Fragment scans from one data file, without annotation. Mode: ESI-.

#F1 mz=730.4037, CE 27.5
(61.988,100)

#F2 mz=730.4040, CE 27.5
(61.988,100)

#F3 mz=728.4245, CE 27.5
(61.988,100);(59.014,2)

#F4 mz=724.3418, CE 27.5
(61.988,100)

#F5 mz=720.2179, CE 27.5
(61.988,100);(59.014,3)

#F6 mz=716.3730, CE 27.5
(61.988,100)

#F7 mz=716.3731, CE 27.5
(61.988,100)

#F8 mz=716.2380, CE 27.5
(120.013,100);(96.960,4);(61.988,4);(59.014,4);(150.033,3);(71.014,2);(165.056,2)

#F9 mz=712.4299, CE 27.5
(61.988,100)

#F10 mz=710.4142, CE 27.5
(61.988,100);(59.014,2)

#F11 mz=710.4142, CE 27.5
(61.988,100);(59.014,2)

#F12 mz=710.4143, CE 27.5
(61.988,100);(59.014,3)

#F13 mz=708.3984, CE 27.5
(61.988,100);(59.014,2)

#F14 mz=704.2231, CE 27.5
(61.988,100);(277.217,4);(59.014,3)

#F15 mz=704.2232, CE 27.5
(61.988,100);(59.014,3)

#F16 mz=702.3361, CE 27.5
(61.988,100)

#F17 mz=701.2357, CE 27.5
(96.960,100);(657.244,48);(701.235,40);(615.234,25);(411.133,17);(59.014,9);(658.249,8);(241.003,7);(79.957,6);(95.953,6);(616.240,4);(138.971,4);(85.030,4);(71.014,4);(89.024,3);(683.219,3);(101.025,3);(80.965,2);(70.093,2);(113.025,2)

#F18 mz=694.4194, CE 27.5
(61.988,100);(59.014,5)

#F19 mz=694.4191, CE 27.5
(61.988,100);(59.014,6)

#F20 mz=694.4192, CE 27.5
(61.988,100)

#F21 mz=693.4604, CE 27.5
(59.014,100);(277.217,5)

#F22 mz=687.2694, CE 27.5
(59.014,100);(687.268,33);(541.209,20);(627.246,10);(277.218,8);(542.211,6);(467.172,6);(61.988,4);(558.175,4);(481.186,3);(526.186,3);(628.246,2)

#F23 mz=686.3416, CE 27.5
(61.988,100)

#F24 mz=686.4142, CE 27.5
(61.988,100)

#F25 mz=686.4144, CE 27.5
(61.988,100)

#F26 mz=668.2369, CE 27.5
(61.988,100);(171.103,2)

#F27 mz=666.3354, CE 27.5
(61.988,100)

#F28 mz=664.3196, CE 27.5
(61.988,100)

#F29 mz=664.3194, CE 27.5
(61.988,100)

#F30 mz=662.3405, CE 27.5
(61.988,100)

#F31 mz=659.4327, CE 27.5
(59.014,100);(78.959,2)

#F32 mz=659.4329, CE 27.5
(59.014,100)

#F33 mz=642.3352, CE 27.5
(61.988,100)

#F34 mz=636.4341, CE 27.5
(61.988,100)

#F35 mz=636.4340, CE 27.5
(61.988,100)

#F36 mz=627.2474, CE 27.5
(396.135,100);(627.247,65);(411.159,63);(551.229,62);(595.220,53);(583.256,46);(455.149,24);(410.151,18);(382.157,18);(443.145,17);(565.248,16);(380.104,16);(397.139,16);(412.164,15);(533.219,15);(368.141,14);(552.230,14);(596.223,13);(356.140,12);(584.259,11);(381.110,11);(442.177,10);(384.171,7);(366.125,6);(370.157,6);(553.245,6);(414.147,6);(110.061,5);(521.223,5);(61.988,5);(134.062,5);(395.128,4);(475.178,4);(59.014,4);(394.120,4);(415.152,4)

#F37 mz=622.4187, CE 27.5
(61.988,100)

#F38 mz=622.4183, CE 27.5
(61.988,100)

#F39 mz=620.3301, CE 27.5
(61.988,100)

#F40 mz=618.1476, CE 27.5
(559.110,100);(340.059,75);(487.124,44);(341.065,29);(96.960,22);(618.147,22);(311.055,19);(560.112,18);(283.025,15);(528.150,13);(283.061,10);(297.040,9);(191.035,9);(325.035,8);(109.030,8);(556.146,8);(488.127,7);(295.061,7);(368.053,7);(61.988,6);(271.025,6);(515.119,5);(219.030,5);(279.030,5);(369.060,5);(203.035,5);(85.030,4);(175.003,4);(293.046,4);(296.032,4);(529.153,4);(381.085,4);(267.067,4);(382.092,4);(312.063,4);(269.045,4)

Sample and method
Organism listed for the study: Pithecellobium dulce
Acquired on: Q Exactive
Project: Reference metabolome of Pithecellobium dulce, several tissues, redundant spectra removed
